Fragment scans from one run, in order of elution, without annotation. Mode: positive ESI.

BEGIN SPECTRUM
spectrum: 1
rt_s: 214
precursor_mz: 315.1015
MZ          norm. int.
=======================
85.027      4
94.063      3
105.047     3
106.066     30
107.064     4
118.063     3
119.016     32
120.082     5
121.014     3
126.056     8
134.060     70
135.060     10
136.074     4
144.078     4
146.059     10
149.061     5
149.106     3
152.070     25
159.092     3
162.092     4
180.066     100
181.069     11
188.071     10
202.057     4
287.042     3
298.189     3
END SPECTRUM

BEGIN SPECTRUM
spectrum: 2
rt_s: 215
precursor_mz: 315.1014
MZ          norm. int.
=======================
85.029      3
106.066     28
107.069     2
118.064     2
119.016     25
130.053     3
134.060     71
135.062     6
135.091     2
144.079     2
146.060     8
149.059     2
152.071     24
153.074     2
163.087     2
177.054     2
180.066     100
181.070     11
188.070     6
214.078     2
END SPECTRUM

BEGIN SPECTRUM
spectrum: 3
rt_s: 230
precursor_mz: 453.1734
MZ          norm. int.
=======================
182.156     2
209.160     2
210.148     2
221.076     2
245.060     4
289.068     3
326.297     2
419.146     1
435.323     2
451.193     31
453.173     100
END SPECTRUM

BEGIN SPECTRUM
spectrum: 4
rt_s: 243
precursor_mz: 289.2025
MZ          norm. int.
=======================
70.064      6
93.071      5
131.084     8
133.068     8
147.092     16
161.105     8
205.136     7
230.155     100
231.156     22
272.173     14
289.204     49
END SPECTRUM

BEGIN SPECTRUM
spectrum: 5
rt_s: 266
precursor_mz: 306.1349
MZ          norm. int.
=======================
117.032     12
134.035     9
145.028     59
149.061     17
149.110     9
174.093     5
177.055     100
178.058     6
END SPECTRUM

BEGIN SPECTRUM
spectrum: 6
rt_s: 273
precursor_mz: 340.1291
MZ          norm. int.
=======================
105.042     5
121.039     4
130.066     100
131.069     9
146.060     5
169.062     6
179.045     7
188.072     7
197.057     13
198.061     3
207.090     22
221.094     5
234.104     44
235.099     5
236.120     11
308.105     21
309.102     5
326.116     40
327.118     8
END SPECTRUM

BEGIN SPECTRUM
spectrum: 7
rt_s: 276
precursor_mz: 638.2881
MZ          norm. int.
=======================
97.028      9
115.043     9
127.039     9
133.103     11
135.118     6
137.135     9
141.016     6
145.048     17
149.134     13
159.030     6
163.150     7
175.152     8
189.163     8
193.064     7
203.174     9
205.192     6
215.181     7
225.162     6
279.041     14
315.037     7
335.033     5
363.065     11
381.073     14
407.367     21
408.371     19
423.081     73
424.087     12
425.085     6
425.376     6
441.092     37
442.094     7
497.079     100
498.092     21
539.092     10
557.104     47
558.103     6
END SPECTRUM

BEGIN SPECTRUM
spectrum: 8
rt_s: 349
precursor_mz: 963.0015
MZ          norm. int.
=======================
85.027      4
141.019     24
145.049     16
147.065     5
149.131     5
159.030     7
163.062     30
177.040     10
177.163     7
187.148     4
189.163     8
191.181     7
203.180     17
206.161     5
217.197     12
219.175     6
221.189     10
247.208     5
315.267     7
325.114     7
339.095     6
365.328     4
383.334     9
405.352     9
406.352     5
423.361     82
424.365     36
425.369     11
441.373     100
442.375     36
443.378     8
507.132     31
581.387     5
599.397     17
600.408     9
617.400     6
END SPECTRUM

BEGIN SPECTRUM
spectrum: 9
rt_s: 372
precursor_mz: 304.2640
MZ          norm. int.
=======================
95.085      5
98.061      14
222.182     4
256.266     5
304.263     100
END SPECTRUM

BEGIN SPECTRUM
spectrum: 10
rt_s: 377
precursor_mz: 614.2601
MZ          norm. int.
=======================
81.070      2
93.072      2
95.085      2
98.984      2
107.085     2
109.102     2
121.101     3
133.098     2
135.116     3
147.118     2
149.133     2
155.011     6
173.022     4
176.991     7
195.005     2
203.055     4
261.038     4
261.222     8
265.007     11
283.019     31
284.021     2
317.063     2
317.251     2
335.075     6
335.258     100
336.263     20
337.265     2
357.056     4
375.252     5
437.207     22
438.210     3
453.169     2
455.217     13
456.221     2
471.181     7
599.262     2
END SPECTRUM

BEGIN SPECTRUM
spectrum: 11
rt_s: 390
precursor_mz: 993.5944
MZ          norm. int.
=======================
104.107     6
184.073     13
500.315     4
501.318     1
518.324     100
519.327     25
520.330     4
END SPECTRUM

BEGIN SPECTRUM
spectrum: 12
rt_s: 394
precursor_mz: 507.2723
MZ          norm. int.
=======================
72.079      7
93.073      5
98.985      5
104.107     32
149.136     5
155.008     5
173.023     7
184.074     100
185.081     9
323.250     6
335.259     44
336.262     17
END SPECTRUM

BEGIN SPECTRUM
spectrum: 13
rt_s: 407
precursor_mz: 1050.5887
MZ          norm. int.
=======================
155.011     1
198.054     1
216.063     4
245.227     1
263.237     4
306.278     5
307.285     1
337.274     71
338.279     17
339.278     2
417.242     4
418.246     1
460.283     21
461.286     5
478.293     100
479.296     28
480.299     4
END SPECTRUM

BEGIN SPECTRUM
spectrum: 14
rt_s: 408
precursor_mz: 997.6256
MZ          norm. int.
=======================
104.107     7
184.073     11
502.332     3
520.340     100
521.343     27
522.346     5
END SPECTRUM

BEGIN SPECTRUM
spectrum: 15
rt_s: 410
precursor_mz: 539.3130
MZ          norm. int.
=======================
86.097      4
104.107     35
105.111     1
146.982     16
184.074     4
212.052     1
240.099     2
337.207     3
337.273     12
338.273     2
359.257     1
439.222     2
473.198     4
474.198     1
483.248     100
484.252     16
485.250     1
502.264     1
502.332     6
503.337     2
509.779     2
537.300     1
539.314     3
END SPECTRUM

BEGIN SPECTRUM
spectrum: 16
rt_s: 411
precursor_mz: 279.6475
MZ          norm. int.
=======================
86.097      15
95.087      8
104.106     38
109.102     15
112.991     28
125.000     16
131.001     31
136.930     26
139.028     8
149.011     18
150.039     12
154.943     25
158.043     8
162.945     25
180.956     13
184.072     100
188.926     10
190.962     13
198.968     37
210.967     13
216.978     14
228.977     13
END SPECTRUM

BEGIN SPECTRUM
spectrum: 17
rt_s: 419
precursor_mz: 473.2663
MZ          norm. int.
=======================
120.965     3
184.075     7
195.002     14
228.966     3
308.939     4
313.273     39
314.275     8
353.265     6
364.967     7
415.220     15
433.231     100
434.231     12
449.195     12
467.211     6
END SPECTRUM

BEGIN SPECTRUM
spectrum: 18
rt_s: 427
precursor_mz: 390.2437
MZ          norm. int.
=======================
122.055     6
136.072     4
178.119     13
184.073     3
219.160     3
259.192     3
282.279     7
326.246     43
327.256     8
375.219     6
390.243     100
END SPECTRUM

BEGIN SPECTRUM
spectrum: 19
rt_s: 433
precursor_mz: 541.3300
MZ          norm. int.
=======================
83.086      1
86.097      2
104.108     30
105.111     3
130.051     2
146.981     18
154.052     2
176.991     1
184.075     6
204.042     2
240.101     1
265.251     2
293.056     1
339.289     18
340.292     2
342.652     2
441.236     2
483.245     1
485.263     100
486.266     15
487.266     2
504.344     3
505.351     3
539.172     2
539.320     92
541.331     6
END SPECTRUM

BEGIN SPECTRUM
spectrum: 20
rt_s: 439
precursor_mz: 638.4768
MZ          norm. int.
=======================
135.117     1
161.134     1
184.073     2
261.221     3
304.265     1
305.244     1
315.197     3
317.210     100
318.213     17
319.220     4
320.225     1
320.258     1
322.274     10
339.288     5
344.172     1
344.257     88
345.259     23
346.262     3
497.356     1
END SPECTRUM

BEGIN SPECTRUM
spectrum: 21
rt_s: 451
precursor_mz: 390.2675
MZ          norm. int.
=======================
86.096      5
88.039      42
95.087      6
106.035     10
109.100     5
122.058     6
152.040     32
155.009     10
178.119     9
184.073     27
185.074     5
209.032     4
223.055     5
225.045     19
239.237     15
252.266     11
253.267     6
272.202     6
280.262     47
281.268     6
299.062     5
306.273     11
307.280     6
308.255     7
326.270     100
327.271     26
328.260     15
END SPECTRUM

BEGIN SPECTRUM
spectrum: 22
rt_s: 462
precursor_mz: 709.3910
MZ          norm. int.
=======================
109.028     6
109.100     4
137.094     2
155.010     5
155.107     10
173.043     2
173.117     4
184.073     100
185.077     6
211.134     9
225.016     4
229.143     14
230.144     2
243.027     8
299.148     15
300.149     4
309.110     3
313.275     23
314.278     6
324.288     4
373.187     2
379.117     2
385.230     3
397.126     13
398.134     4
449.369     3
453.152     3
467.371     23
468.377     8
469.381     2
471.162     10
472.167     2
611.412     3
706.467     7
707.466     5
709.396     9
END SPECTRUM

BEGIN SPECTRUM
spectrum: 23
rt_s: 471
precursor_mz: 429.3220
MZ          norm. int.
=======================
97.025      5
98.985      4
184.074     13
429.321     100
END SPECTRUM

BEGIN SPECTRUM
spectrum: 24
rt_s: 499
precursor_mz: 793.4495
MZ          norm. int.
=======================
107.087     1
119.086     2
133.063     1
161.133     2
177.125     1
179.143     7
180.146     2
184.073     17
185.076     3
185.132     2
186.079     1
203.141     3
221.153     27
222.157     3
239.166     2
239.236     3
295.188     3
296.195     1
313.273     6
314.277     1
467.371     2
533.420     100
534.424     38
535.425     7
END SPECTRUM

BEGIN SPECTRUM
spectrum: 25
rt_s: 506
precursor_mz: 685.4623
MZ          norm. int.
=======================
184.073     2
333.206     2
353.267     100
354.271     18
355.274     2
682.441     2
683.451     21
685.465     27
END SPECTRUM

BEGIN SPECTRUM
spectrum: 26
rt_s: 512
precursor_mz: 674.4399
MZ          norm. int.
=======================
91.057      2
97.064      1
107.050     1
107.086     1
109.098     1
113.094     2
119.081     1
123.118     1
133.068     1
133.085     2
143.082     2
145.099     2
159.120     1
161.131     2
163.111     2
177.118     2
179.144     11
180.146     3
184.074     5
185.131     4
203.141     3
221.153     37
222.159     7
239.164     2
264.197     7
265.203     2
282.287     2
295.189     6
313.274     5
533.419     100
534.424     49
535.427     7
536.424     2
575.496     1
577.386     1
674.437     3
END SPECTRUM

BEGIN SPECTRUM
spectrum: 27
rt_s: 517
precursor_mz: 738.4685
MZ          norm. int.
=======================
86.096      3
146.982     8
184.032     1
184.074     28
185.076     2
302.246     5
303.255     2
304.265     3
305.263     1
378.297     2
379.282     43
380.285     9
381.287     1
423.147     2
441.239     2
533.419     3
534.418     1
555.403     100
556.406     35
557.414     7
599.505     1
679.221     1
679.290     1
679.394     69
680.303     2
680.401     25
681.404     7
735.457     2
735.573     2
736.447     1
736.566     1
738.466     34
END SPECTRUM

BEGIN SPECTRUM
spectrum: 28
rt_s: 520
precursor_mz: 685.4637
MZ          norm. int.
=======================
184.075     4
333.204     2
335.214     2
335.254     3
337.276     1
351.214     6
391.246     2
407.245     4
408.245     1
682.447     3
683.448     21
685.464     100
END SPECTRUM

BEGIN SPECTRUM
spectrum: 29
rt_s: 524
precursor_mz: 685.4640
MZ          norm. int.
=======================
184.073     3
233.157     1
317.213     1
334.209     1
335.223     6
336.222     1
349.194     1
351.218     3
391.243     4
407.242     2
545.415     3
595.397     2
682.443     3
683.451     25
685.464     100
END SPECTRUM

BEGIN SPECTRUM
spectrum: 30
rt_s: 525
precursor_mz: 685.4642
MZ          norm. int.
=======================
184.069     1
233.153     1
317.209     2
333.217     1
335.216     4
336.226     2
349.199     1
351.209     2
353.228     1
373.238     1
391.247     5
392.240     1
407.241     1
545.420     2
587.462     1
682.450     1
683.451     35
685.464     100
END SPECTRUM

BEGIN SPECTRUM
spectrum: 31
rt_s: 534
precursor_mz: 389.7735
MZ          norm. int.
=======================
119.087     4
124.999     15
152.069     6
173.132     3
184.074     100
185.073     4
END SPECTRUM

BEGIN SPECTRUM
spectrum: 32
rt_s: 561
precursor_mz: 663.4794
MZ          norm. int.
=======================
147.118     1
184.074     2
219.178     1
313.269     2
329.173     2
335.230     1
335.263     1
337.275     1
351.216     9
352.217     2
385.203     1
405.228     1
407.243     5
408.243     1
660.461     2
661.469     10
663.480     100
END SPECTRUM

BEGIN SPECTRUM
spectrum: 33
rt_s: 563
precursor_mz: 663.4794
MZ          norm. int.
=======================
273.182     2
275.199     2
313.273     5
315.185     2
329.170     3
333.208     2
337.275     2
351.209     3
353.225     2
407.241     2
660.429     2
661.467     17
663.480     100
END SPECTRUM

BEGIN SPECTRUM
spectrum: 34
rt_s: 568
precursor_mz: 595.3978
MZ          norm. int.
=======================
104.106     14
124.997     2
184.073     57
185.075     2
258.110     3
261.145     5
317.174     2
335.261     1
411.387     4
576.434     4
593.400     2
595.398     100
END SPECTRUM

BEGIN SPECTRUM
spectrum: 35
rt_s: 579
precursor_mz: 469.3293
MZ          norm. int.
=======================
184.073     4
187.037     100
188.041     12
189.050     7
205.045     8
451.326     8
469.330     63
END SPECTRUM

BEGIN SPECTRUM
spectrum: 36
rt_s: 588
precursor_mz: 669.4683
MZ          norm. int.
=======================
121.102     4
133.101     6
135.119     5
145.101     3
155.013     4
161.134     5
175.148     3
184.072     4
227.125     6
231.210     4
241.196     9
259.207     19
260.209     4
263.240     4
277.215     7
313.275     17
315.228     5
333.207     10
335.219     100
336.224     15
337.274     46
338.276     7
351.255     10
352.258     4
369.264     4
389.235     3
391.246     34
392.249     6
547.439     6
571.470     15
572.476     5
613.482     4
632.505     4
666.445     10
667.453     23
669.471     96
END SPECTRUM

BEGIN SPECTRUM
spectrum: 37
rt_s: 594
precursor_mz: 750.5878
MZ          norm. int.
=======================
124.999     1
144.102     1
184.073     36
185.076     3
236.150     4
456.367     2
474.381     24
475.383     6
476.341     1
476.382     2
494.345     9
495.350     3
595.473     3
596.486     1
732.579     100
733.582     51
734.588     12
735.591     2
748.570     1
750.585     2
END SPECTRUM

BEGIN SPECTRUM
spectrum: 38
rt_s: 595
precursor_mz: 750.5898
MZ          norm. int.
=======================
184.073     31
236.151     4
456.370     2
457.365     1
474.379     28
475.383     6
476.346     2
494.347     8
495.351     3
573.498     1
595.473     3
732.391     1
732.579     100
733.466     1
733.582     49
734.588     12
735.592     3
750.594     1
END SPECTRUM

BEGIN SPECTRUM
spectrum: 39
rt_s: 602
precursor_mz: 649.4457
MZ          norm. int.
=======================
184.075     4
313.265     3
315.196     8
316.195     3
333.205     4
335.257     3
337.272     3
371.220     3
559.394     2
560.392     4
645.474     4
646.472     63
647.481     27
649.444     100
END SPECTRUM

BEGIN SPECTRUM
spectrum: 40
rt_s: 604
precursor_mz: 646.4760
MZ          norm. int.
=======================
184.072     8
313.277     10
333.206     19
334.209     9
335.221     7
335.262     5
389.232     11
391.250     5
643.449     6
646.476     100
END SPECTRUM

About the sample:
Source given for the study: food metagenome
Instrument: maXis
Sample: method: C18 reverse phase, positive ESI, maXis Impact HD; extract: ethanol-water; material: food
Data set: GFOP - Food - Plate1-26;28
Repository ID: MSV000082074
